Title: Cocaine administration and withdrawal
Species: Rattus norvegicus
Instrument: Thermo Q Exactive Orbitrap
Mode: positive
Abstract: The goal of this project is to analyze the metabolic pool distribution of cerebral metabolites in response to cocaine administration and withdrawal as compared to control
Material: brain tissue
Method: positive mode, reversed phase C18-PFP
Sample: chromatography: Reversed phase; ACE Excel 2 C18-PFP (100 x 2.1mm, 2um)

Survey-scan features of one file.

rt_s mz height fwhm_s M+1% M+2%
130 259.0 5.4e4 4 - -
130 280.0 3.8e4 4 - -
130 445.4 3.7e4 4 - -
131 360.2 3.7e4 2 - -
131 499.2 3.5e4 2 - -
131 586.6 3.2e4 2 - -
131 632.8 4.9e4 2 - -
131 277.1 3.2e4 2 - -
132 253.2 8.6e4 2 - -
132 452.1 7.3e4 4 25 -
132 451.5 4.4e4 2 - -
132 881.7 3.8e4 2 - -
132 566.5 4.5e4 2 - -
132 161.2 3.5e4 10 - -
132 424.0 3.4e4 2 - -
133 300.4 9.0e4 2 - -
133 467.3 5.9e4 3 - -
133 484.2 5.3e4 4 - -
133 468.0 4.6e4 3 - -
133 312.1 4.6e4 2 - -
133 599.5 4.1e4 3 - -
133 564.8 4.1e4 2 - -
133 323.3 4.1e4 3 34 -
133 496.7 3.5e4 2 - -
133 213.1 7.3e4 2 - -
133 484.6 6.9e4 4 - -
133 193.2 6.8e4 2 - -
133 435.8 3.9e4 2 - -
133 344.0 3.6e4 3 - -
133 192.2 1.1e5 2 - -
133 194.3 5.5e4 3 - -
133 662.1 5.1e4 2 - -
133 191.2 4.0e4 2 - -
134 413.0 1.4e5 2 - -
134 490.9 1.1e5 2 25 -
134 735.7 5.2e4 2 - -
134 823.8 4.6e4 3 - -
134 345.7 3.3e4 2 - -
134 349.0 1.5e5 2 24 14
134 208.4 1.3e5 3 - -
134 281.2 9.1e4 2 18 -
134 869.8 6.5e4 3 66 -
134 335.4 5.9e4 2 - -
134 632.1 4.8e4 2 - -
134 397.9 4.3e4 2 - -
134 399.1 3.9e4 3 - -
135 816.6 1.3e5 2 - -
135 318.1 3.9e4 3 - -
135 256.1 1.1e5 7 - -
135 321.8 4.4e4 1 - -
135 335.9 4.3e4 2 - -
135 507.1 3.7e4 2 - -
135 364.7 7.4e4 3 - -
135 298.2 5.2e4 2 - -
135 546.5 4.3e4 4 - -
135 525.9 4.2e4 2 - -
136 259.3 6.2e4 3 - -
136 164.1 5.9e4 2 - -
136 456.5 5.3e4 2 - -
136 488.5 4.9e4 2 - -
136 147.1 4.5e4 18 - -
136 359.4 4.2e4 4 - -
136 435.7 3.8e4 2 - -
136 469.3 3.4e4 4 - -
137 95.7 9.0e4 10 - -
137 295.0 6.3e4 2 - -
137 467.3 3.5e4 5 - -
137 129.2 3.5e4 6 - -
137 646.1 1.3e5 2 - -
137 741.6 6.6e4 2 - -
137 295.2 6.1e4 4 - -
137 434.9 5.1e4 2 - -
137 139.2 4.3e4 30 - -
137 580.2 3.9e4 3 - -
138 579.6 9.9e4 2 - -
138 466.7 3.7e4 3 - -
138 367.7 7.7e4 2 - -
138 552.0 3.9e4 3 51 -
138 477.4 3.3e4 2 - -
138 96.1 1.5e5 3 - -
138 442.6 1.2e5 2 - -
138 225.1 4.5e4 2 - -
139 368.3 1.0e5 2 15 -
139 613.0 4.5e4 5 - -
139 402.0 4.4e4 3 - -
139 100.2 3.8e4 8 - -
139 221.3 1.3e5 7 - -
139 324.2 4.5e4 3 - -
139 518.9 3.4e4 4 - -
140 482.0 5.3e4 2 - -
140 292.4 3.4e4 4 - -
140 556.8 3.4e4 3 - -
141 249.2 6.1e4 9 - -
141 565.5 3.3e4 2 - -
141 253.3 1.4e5 6 26 -
141 300.3 6.9e4 2 - -
141 663.8 4.9e4 2 - -
141 252.4 3.3e4 2 - -
141 222.2 5.9e4 8 - -
141 281.3 5.1e4 2 - -
141 201.1 3.4e4 19 - -
142 761.2 9.3e4 2 30 -
142 476.5 8.4e4 2 - -
142 478.2 6.0e4 3 - -
142 460.1 5.0e4 2 - -
142 105.1 3.5e4 29 - -
142 357.6 3.3e4 2 - -
142 450.9 3.2e4 5 42 -
142 225.9 1.0e5 2 - -
142 194.2 8.9e4 2 - -
142 760.2 7.7e4 2 - -
142 444.3 3.7e4 2 - -
142 274.0 6.4e4 2 31 -
142 431.3 4.7e4 4 - -
142 465.1 4.5e4 2 - -
142 459.5 4.1e4 2 - -
142 356.0 3.7e4 3 - -
143 574.2 1.5e5 2 15 -
143 306.2 9.3e4 2 33 -
143 295.1 9.2e4 2 - -
143 431.0 7.5e4 2 - -
143 888.7 6.2e4 2 - -
143 514.7 3.7e4 1 - -
143 686.4 5.6e4 2 57 -
143 137.2 4.9e4 4 - -
143 515.3 4.1e4 3 - -
143 176.1 4.0e4 3 - -
144 596.0 1.0e5 2 - -
144 216.1 6.0e4 10 - -
144 557.9 5.0e4 3 - -
144 697.4 7.8e4 3 - -
144 596.7 7.2e4 2 - -
144 144.3 5.6e4 4 - -
144 610.4 5.0e4 6 - -
144 440.8 1.5e5 2 26 -
144 813.4 8.4e4 2 - -
144 241.2 4.7e4 5 - -
144 451.7 3.8e4 2 40 -
144 811.9 3.2e4 2 - -
145 630.8 3.4e4 2 - -
145 542.7 3.4e4 4 - -
145 552.7 4.9e4 3 - -
145 292.3 4.9e4 2 - -
146 814.4 9.8e4 2 - -
146 382.5 7.6e4 2 27 -
146 611.1 4.0e4 3 - -
146 454.2 3.8e4 2 - -
146 574.7 3.3e4 2 - -
146 814.0 9.0e4 4 - -
146 199.1 8.8e4 16 - -
146 345.0 7.0e4 3 - -
146 977.0 6.7e4 4 - -
146 698.3 6.0e4 3 26 -
146 604.2 5.5e4 3 - -
146 453.4 5.1e4 2 - -
146 686.2 4.5e4 2 - -
146 573.0 4.3e4 3 - -
147 742.9 7.5e4 2 - -
147 87.2 5.8e4 17 - -
147 436.5 3.7e4 3 - -
147 703.8 3.5e4 3 - -
147 526.9 9.9e4 3 - -
147 625.8 5.0e4 3 - -
147 371.1 3.6e4 6 - -
147 413.0 9.7e4 2 25 -
147 262.2 8.8e4 2 30 -
147 395.5 8.0e4 3 - -
147 510.1 6.6e4 2 - -
147 976.1 5.0e4 2 - -
147 626.6 5.0e4 2 - -
147 705.5 4.5e4 2 - -
147 547.5 4.2e4 2 46 -
147 685.2 3.6e4 2 - -
147 623.1 3.5e4 3 - -
148 463.0 9.6e4 2 - -
148 206.1 9.2e4 2 - -
148 457.2 8.6e4 2 - -
148 375.1 5.8e4 2 - -
148 283.3 5.2e4 2 - -
148 529.7 3.2e4 3 - -
148 795.8 1.2e5 2 32 -
148 518.6 1.2e5 2 - -
148 237.1 1.0e5 2 17 -
148 501.0 8.6e4 2 - -
148 254.0 5.4e4 2 - -
148 749.4 4.8e4 4 - -
148 224.1 4.1e4 4 - -
149 794.4 1.3e5 3 - -
149 477.1 1.3e5 2 - -
149 477.9 7.0e4 3 - -
149 482.5 1.4e5 2 - -
149 207.2 9.2e4 4 - -
149 314.2 7.5e4 2 - -
149 545.4 6.6e4 2 - -
149 160.2 6.3e4 2 - -
149 643.6 5.7e4 2 26 -
149 576.6 5.6e4 4 - -
149 642.9 5.3e4 4 - -
149 502.8 3.7e4 2 - -
149 489.1 3.5e4 4 - -
